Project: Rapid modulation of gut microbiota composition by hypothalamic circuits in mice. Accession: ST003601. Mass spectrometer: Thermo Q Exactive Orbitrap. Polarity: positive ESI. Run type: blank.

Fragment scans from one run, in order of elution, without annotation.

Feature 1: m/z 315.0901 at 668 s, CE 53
**small peaks** 57.0217 65.0444 67.0693 76.1109 116.8614 122.9847 155.9041
**mid-size peaks** 315.0894
**big peaks** 62.9821 123.0070 169.0399

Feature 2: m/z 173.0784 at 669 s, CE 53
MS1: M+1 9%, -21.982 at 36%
**mid-size peaks** 50.7750 50.9688 53.0534 61.3639 67.3521 136.2472 171.2725
**big peaks** 139.3267 173.0789

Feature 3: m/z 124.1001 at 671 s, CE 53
**small peaks** 54.0435 55.0394 59.0600 73.0448 74.0673
**mid-size peaks** 60.0567 83.0603 106.0620
**big peaks** 59.0535 59.0680 77.0640 77.0914

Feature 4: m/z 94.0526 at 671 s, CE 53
**big peaks** 52.0185 67.0423 76.8804

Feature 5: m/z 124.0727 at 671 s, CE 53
**small peaks** 52.0345 84.9219
**mid-size peaks** 59.0679 60.0568 77.0640 106.0622 124.0761
**big peaks** 59.0536 77.0914

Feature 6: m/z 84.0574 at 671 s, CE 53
**big peaks** 55.9907 64.8834 84.0558

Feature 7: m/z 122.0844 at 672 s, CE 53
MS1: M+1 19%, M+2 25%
**small peaks** 63.0717
**mid-size peaks** 122.0850
**big peaks** 75.0757

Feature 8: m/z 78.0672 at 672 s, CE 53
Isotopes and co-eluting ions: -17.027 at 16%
**mid-size peaks** 50.2024 71.3332
**big peaks** 60.0439 60.0569 78.0673

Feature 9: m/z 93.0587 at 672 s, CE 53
**big peaks** 82.2842

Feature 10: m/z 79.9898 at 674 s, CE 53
**big peaks** 53.0219 54.0341 64.3910 71.5068

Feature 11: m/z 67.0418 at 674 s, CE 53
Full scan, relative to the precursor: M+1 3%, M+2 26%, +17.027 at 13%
**big peaks** 50.8868

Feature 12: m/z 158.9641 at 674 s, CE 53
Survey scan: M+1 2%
**big peaks** 69.0022 73.8968 75.8925 82.0507 92.0012 153.1455

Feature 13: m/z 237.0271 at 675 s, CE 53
**mid-size peaks** 92.0032 123.0075 193.7890
**big peaks** 62.9820 169.0403

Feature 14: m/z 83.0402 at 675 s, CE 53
**big peaks** 53.2597 57.1109 57.4218 67.5141 73.4393 77.3245

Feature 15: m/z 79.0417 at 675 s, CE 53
**small peaks** 50.7506 56.5293 61.9503
**mid-size peaks** 79.0417
**big peaks** 52.0187

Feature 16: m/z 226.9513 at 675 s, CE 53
**big peaks** 88.0922 90.9769 92.0030 169.0403

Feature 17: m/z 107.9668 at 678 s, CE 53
**big peaks** 50.4287 61.3821 67.0417 69.3393 83.0155 88.7095 92.0034

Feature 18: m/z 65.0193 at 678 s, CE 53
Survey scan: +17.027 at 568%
**big peaks** 51.3739 55.8046 59.8880

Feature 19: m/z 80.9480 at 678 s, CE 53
**big peaks** 53.9979 54.0343

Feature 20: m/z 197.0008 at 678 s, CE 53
**big peaks** 61.7030 64.8146 117.2967 164.3703 185.2688

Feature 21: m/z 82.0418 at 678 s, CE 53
**big peaks** 54.0341 55.0010 55.0376

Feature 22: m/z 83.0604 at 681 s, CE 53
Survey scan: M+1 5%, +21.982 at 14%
**mid-size peaks** 50.8402
**big peaks** 83.0606

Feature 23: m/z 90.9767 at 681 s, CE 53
**big peaks** 50.0154 50.4176 61.1713 73.0842 78.4566 88.7471

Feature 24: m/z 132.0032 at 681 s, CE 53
**big peaks** 73.2235 79.6812 85.4448 92.0046

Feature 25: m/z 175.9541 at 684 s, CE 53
**big peaks** 57.2531 64.3224 66.5241 68.2579 69.5776 71.6696 74.1634 76.4407 92.9374 132.3239 134.0104

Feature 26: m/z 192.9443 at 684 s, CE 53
**big peaks** 50.4077 54.1547 67.3025 135.2090 175.7012

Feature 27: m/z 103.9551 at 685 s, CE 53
**mid-size peaks** 62.0605 83.1160 94.0654
**big peaks** 58.0654 60.0810 92.0045

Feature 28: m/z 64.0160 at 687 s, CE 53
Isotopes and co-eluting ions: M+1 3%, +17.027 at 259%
**big peaks** 53.9972 61.5439 64.0186

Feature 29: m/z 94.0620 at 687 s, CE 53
**big peaks** 52.0185 53.0264 75.9458 77.9469

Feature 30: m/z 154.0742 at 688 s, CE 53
**small peaks** 154.0747
**mid-size peaks** 60.0569 107.0655 136.0638
**big peaks** 89.0549

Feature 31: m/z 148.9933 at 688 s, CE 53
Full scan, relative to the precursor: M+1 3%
**big peaks** 52.4190 57.6128 61.9179 66.4146

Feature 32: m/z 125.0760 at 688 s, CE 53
**mid-size peaks** 52.8984 52.9602 110.0285
**big peaks** 60.0568 78.0671 83.0607

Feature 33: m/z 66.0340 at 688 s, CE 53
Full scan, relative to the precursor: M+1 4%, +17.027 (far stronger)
**small peaks** 56.5269
**big peaks** 66.0340

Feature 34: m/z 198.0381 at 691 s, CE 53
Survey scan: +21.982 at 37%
**big peaks** 74.8922 94.5719 98.5261 123.2227 180.0280 183.4034 193.7571 198.0393

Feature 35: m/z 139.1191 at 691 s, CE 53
**small peaks** 56.0643
**mid-size peaks** 74.0866 91.8807 92.0018 92.8994 93.0447 109.9817
**big peaks** 92.1103

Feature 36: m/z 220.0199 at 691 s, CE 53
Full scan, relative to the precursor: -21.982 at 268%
**mid-size peaks** 82.3031 88.5831 109.4735 114.3982 135.7070 210.4006
**big peaks** 220.0207

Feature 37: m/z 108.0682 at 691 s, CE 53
**big peaks** 67.0292 89.9500

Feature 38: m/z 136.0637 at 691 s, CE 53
**mid-size peaks** 61.2646 71.1727 76.8008 77.6480 95.3482 97.1492 112.5516 134.2211
**big peaks** 89.0549 92.0005 136.0628

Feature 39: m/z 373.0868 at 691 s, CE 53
**mid-size peaks** 501.8475 780.1847 1369.4111 2655.3911
**big peaks** 373.0868

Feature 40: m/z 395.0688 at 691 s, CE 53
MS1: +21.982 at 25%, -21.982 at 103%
**small peaks** 80.9302 92.0031 206.7834 353.7444
**mid-size peaks** 62.9820 198.0385
**big peaks** 220.0199 395.0693

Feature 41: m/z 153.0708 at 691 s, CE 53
**small peaks** 59.0598 67.0771
**mid-size peaks** 59.0535 60.0568 88.0578 89.0548 92.0011 106.0623 135.0602
**big peaks** 88.0516

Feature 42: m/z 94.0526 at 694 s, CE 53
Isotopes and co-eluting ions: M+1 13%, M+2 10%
**big peaks** 51.3460 52.0184 56.1771 83.5062

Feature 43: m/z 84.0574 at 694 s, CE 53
**big peaks** 52.4338 61.5525 70.9209 72.4311 73.8251

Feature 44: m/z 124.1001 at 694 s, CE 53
**big peaks** 59.0679 77.0913

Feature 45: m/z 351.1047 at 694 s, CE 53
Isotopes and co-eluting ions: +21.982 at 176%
**small peaks** 145.0796
**mid-size peaks** 62.9820 92.0000 92.0050 180.0285
**big peaks** 198.0383

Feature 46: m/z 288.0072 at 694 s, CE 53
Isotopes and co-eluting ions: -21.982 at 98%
**mid-size peaks** 92.0043 101.0388 105.1459 139.1792 183.0789 205.1326 264.1598 285.9655 288.0070
**big peaks** 220.0205

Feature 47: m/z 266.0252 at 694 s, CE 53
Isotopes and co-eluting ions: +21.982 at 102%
**mid-size peaks** 66.6413 86.4015 92.0007 186.1341
**big peaks** 220.0203

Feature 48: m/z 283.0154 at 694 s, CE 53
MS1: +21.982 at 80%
**mid-size peaks** 92.0040 109.0581 121.1373 198.0389 220.0399
**big peaks** 220.0208

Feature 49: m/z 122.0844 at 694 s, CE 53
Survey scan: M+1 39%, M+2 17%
**mid-size peaks** 80.9864 122.0844
**big peaks** 75.0757

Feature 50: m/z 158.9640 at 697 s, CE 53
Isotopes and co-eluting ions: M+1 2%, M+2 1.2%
**big peaks** 68.2459 72.0447 72.3937 80.8360 90.9770 132.3715

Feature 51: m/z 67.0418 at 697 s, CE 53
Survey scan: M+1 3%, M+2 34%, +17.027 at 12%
**big peaks** 56.9509 57.4474 59.2574 59.5045 60.0635
